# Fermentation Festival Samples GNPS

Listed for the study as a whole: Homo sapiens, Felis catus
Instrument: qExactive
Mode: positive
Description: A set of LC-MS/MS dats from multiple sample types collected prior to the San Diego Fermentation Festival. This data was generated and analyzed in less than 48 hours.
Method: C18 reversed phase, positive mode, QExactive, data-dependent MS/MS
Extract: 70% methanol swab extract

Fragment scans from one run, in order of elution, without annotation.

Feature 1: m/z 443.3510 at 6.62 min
Ion m/z	I(rel)
443.347	100
425.342	85
407.331	59
285.184	61
271.169	29
191.106	45
175.112	31
173.096	35
161.096	28
149.132	25
145.101	30
135.117	38
133.101	51
123.117	24
121.101	30
119.086	27
109.101	41
107.086	38

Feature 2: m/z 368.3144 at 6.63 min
Ion m/z	I(rel)
368.314	37
350.306	5
326.305	100
308.294	27
291.267	8
273.256	4
224.163	3
200.165	7
183.101	3
182.153	3
175.147	3
147.116	3
142.159	9
133.101	3
121.101	3
121.065	5
111.117	5
109.102	5

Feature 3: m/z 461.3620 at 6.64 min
Ion m/z	I(rel)
443.352	100
425.342	66
397.349	22
343.299	22
301.288	25
285.185	22
189.091	29
161.132	20
147.117	23
145.101	22
135.117	21
133.101	27
123.117	23
121.101	24
111.117	19
109.102	38
107.086	21
107.049	21

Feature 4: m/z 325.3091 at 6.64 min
Ion m/z	I(rel)
289.289	29
205.195	17
191.179	23
177.164	34
167.143	21
163.148	57
153.128	26
149.132	84
139.112	39
137.132	15
135.117	100
125.096	41
123.117	39
121.101	94
111.117	33
111.081	29
109.101	82
107.086	56

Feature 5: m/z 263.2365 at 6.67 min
Ion m/z	I(rel)
263.236	100
245.226	88
189.164	13
175.148	19
165.163	11
163.148	17
161.132	29
149.132	20
147.117	24
137.132	11
135.117	19
133.101	36
123.117	29
121.101	29
119.086	21
109.101	52
107.086	20
105.070	12

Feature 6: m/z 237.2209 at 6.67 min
Ion m/z	I(rel)
237.221	98
219.210	100
177.164	14
163.148	32
151.148	9
149.132	62
139.111	8
137.132	22
135.117	74
127.112	4
125.133	5
125.096	11
123.117	33
121.101	64
111.117	20
111.081	12
109.101	50
107.086	34

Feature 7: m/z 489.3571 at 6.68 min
Ion m/z	I(rel)
489.359	7
471.346	100
453.335	9
435.325	8
417.314	2
411.325	60
407.330	2
393.315	7
383.331	20
341.282	8
340.274	3
339.268	17
327.268	2
201.112	2
133.101	2
123.117	2
119.086	2
109.101	2

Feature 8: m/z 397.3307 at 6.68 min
Ion m/z	I(rel)
379.320	100
361.310	50
163.148	13
161.133	16
149.132	15
147.117	13
139.112	18
137.132	14
135.117	15
133.101	14
125.096	16
123.117	12
121.101	29
119.086	12
111.117	11
109.101	39
107.086	22
105.070	14

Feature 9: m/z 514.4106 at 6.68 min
Ion m/z	I(rel)
496.400	33
478.390	7
473.363	4
353.746	3
183.101	57
176.092	27
165.091	18
163.111	4
158.081	100
141.054	13
140.070	73
138.091	4
133.086	5
123.117	5
123.044	5
121.101	3
121.065	5
109.101	6

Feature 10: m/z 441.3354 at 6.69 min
Ion m/z	I(rel)
441.332	57
423.325	100
405.312	6
381.316	4
367.262	3
341.283	36
340.276	37
327.267	6
323.273	5
285.183	7
191.179	3
189.163	3
137.132	6
135.117	4
133.101	5
123.115	4
121.100	6
109.100	6

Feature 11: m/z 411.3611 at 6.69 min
Ion m/z	I(rel)
411.367	100
393.353	95
369.314	63
253.195	31
185.132	23
175.111	53
173.132	30
161.132	22
159.117	51
157.101	51
147.117	36
145.101	37
133.101	29
123.117	25
121.101	26
119.086	22
109.101	38
107.086	23

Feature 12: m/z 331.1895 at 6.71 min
Ion m/z	I(rel)
331.186	42
313.180	100
295.169	47
275.127	42
271.132	14
267.173	11
261.148	56
257.117	40
245.117	11
243.137	51
243.101	14
225.127	12
219.138	12
201.127	50
195.065	16
191.143	14
173.132	18
149.132	19

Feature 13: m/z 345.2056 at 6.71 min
Ion m/z	I(rel)
345.205	19
327.195	29
309.184	9
289.143	13
285.147	5
275.163	24
271.132	8
261.148	21
243.137	19
237.148	4
221.080	7
219.101	100
209.081	8
203.070	5
201.127	13
173.132	5
163.038	7
149.132	6

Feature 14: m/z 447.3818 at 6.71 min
Ion m/z	I(rel)
411.363	55
393.351	100
253.194	22
173.132	23
171.117	17
161.132	17
159.117	34
157.101	30
149.132	21
147.117	26
145.101	25
135.117	24
133.101	19
123.117	16
121.101	20
111.117	17
109.101	29
107.086	20

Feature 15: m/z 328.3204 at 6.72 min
Ion m/z	I(rel)
328.321	18
311.294	100
310.310	37
262.759	2
248.813	2
137.133	3
135.116	3
123.117	7
121.101	4
111.117	2
110.105	3
109.101	13

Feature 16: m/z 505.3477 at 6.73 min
Ion m/z	I(rel)
505.353	31
487.337	2
482.332	9
464.321	23
307.152	2
262.996	2
244.289	2
234.999	3
225.109	100
207.099	2
191.825	1
180.989	3
149.060	1
139.111	3
135.117	1
133.085	2
121.101	2
109.102	2

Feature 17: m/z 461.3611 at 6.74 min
Ion m/z	I(rel)
443.353	100
425.343	77
415.359	33
397.351	42
285.185	45
271.169	32
163.148	42
159.117	34
149.132	41
147.117	38
145.101	34
135.117	54
133.101	42
123.117	43
121.101	54
111.117	44
109.101	86
107.086	56

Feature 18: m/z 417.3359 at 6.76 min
Ion m/z	I(rel)
417.336	51
399.325	100
381.314	55
363.304	28
287.201	25
259.169	17
199.148	18
147.117	20
145.101	30
135.117	31
133.101	17
131.085	19
121.102	25
119.086	18
111.117	21
109.101	34
107.086	24
106.050	25

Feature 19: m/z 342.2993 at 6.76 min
Ion m/z	I(rel)
325.274	15
307.262	100
289.251	4
279.267	40
279.236	4
271.242	7
261.258	20
211.205	27
177.163	2
151.148	2
149.132	3
137.132	2
135.117	11
123.117	12
121.101	15
111.117	9
109.102	23
107.086	3

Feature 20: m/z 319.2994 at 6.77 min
Ion m/z	I(rel)
319.295	44
301.288	100
275.128	42
217.195	39
203.179	83
195.065	40
189.164	58
179.143	45
175.147	38
165.127	40
161.132	71
147.117	59
135.117	55
133.101	43
123.117	33
121.101	43
109.101	59
107.086	39

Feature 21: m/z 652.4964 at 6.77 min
Ion m/z	I(rel)
347.208	3
303.179	10
262.995	3
259.153	13
219.003	2
215.127	100
199.132	7
197.117	4
179.108	2
140.067	3
133.086	10
125.096	2
121.101	2
111.859	2
107.086	1
101.137	1

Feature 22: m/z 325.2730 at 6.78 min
Ion m/z	I(rel)
325.272	6
279.231	37
261.221	9
173.132	7
169.122	100
155.143	13
153.127	12
149.132	10
147.117	7
137.132	11
135.117	26
133.101	6
127.112	45
123.117	30
121.101	17
119.086	11
109.101	62
107.086	13

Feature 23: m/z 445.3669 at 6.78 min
Ion m/z	I(rel)
427.357	100
409.346	63
391.335	19
287.200	52
269.190	16
203.018	31
191.106	62
185.008	27
175.112	31
173.096	22
157.013	40
147.117	17
139.002	29
135.117	15
135.080	42
123.117	21
109.101	33
107.086	21

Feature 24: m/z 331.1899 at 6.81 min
Ion m/z	I(rel)
331.186	50
313.180	100
295.169	42
285.184	15
275.127	27
271.132	14
267.174	11
261.148	49
257.116	31
245.117	11
243.137	52
243.101	11
217.122	10
201.127	52
195.065	15
177.054	10
173.133	17
149.132	18

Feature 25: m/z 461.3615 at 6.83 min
Ion m/z	I(rel)
443.352	73
425.339	60
415.361	30
397.347	100
379.337	52
189.163	29
181.083	35
163.148	31
149.132	37
147.116	39
145.101	36
135.117	47
133.101	43
123.117	30
121.101	55
119.085	37
109.101	73
107.086	49

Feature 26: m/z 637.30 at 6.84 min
Ion m/z	I(rel)
637.302	2
581.242	94
525.179	100
469.117	31
413.053	3
393.086	46
351.172	1
337.023	50
295.109	4
239.046	8
227.046	2
189.163	2
147.117	9

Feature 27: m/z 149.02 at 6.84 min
Ion m/z	I(rel)
149.023	100
131.049	3
121.101	3
121.039	2
121.029	17
111.044	1
107.086	3
105.070	1
105.034	59
103.054	1

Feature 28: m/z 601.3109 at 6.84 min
Ion m/z	I(rel)
601.306	26
545.249	9
527.237	31
499.239	55
471.177	8
443.177	10
413.337	7
379.030	7
322.997	6
315.096	100
259.034	27
194.794	6
179.067	13
130.914	6
109.102	8

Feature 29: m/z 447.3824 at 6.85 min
Ion m/z	I(rel)
429.379	25
411.363	69
393.351	100
383.367	15
253.195	20
173.132	15
161.132	19
159.117	24
157.101	17
149.132	18
147.117	23
145.101	18
135.117	25
133.101	17
123.117	18
121.101	40
109.101	34
107.086	21

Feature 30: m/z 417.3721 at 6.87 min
Ion m/z	I(rel)
399.362	100
381.352	47
255.210	10
241.195	11
213.163	14
201.163	11
187.148	14
173.132	13
161.132	15
159.117	36
149.132	10
147.117	13
145.101	11
135.117	12
133.101	15
121.101	11
109.101	17
105.070	11
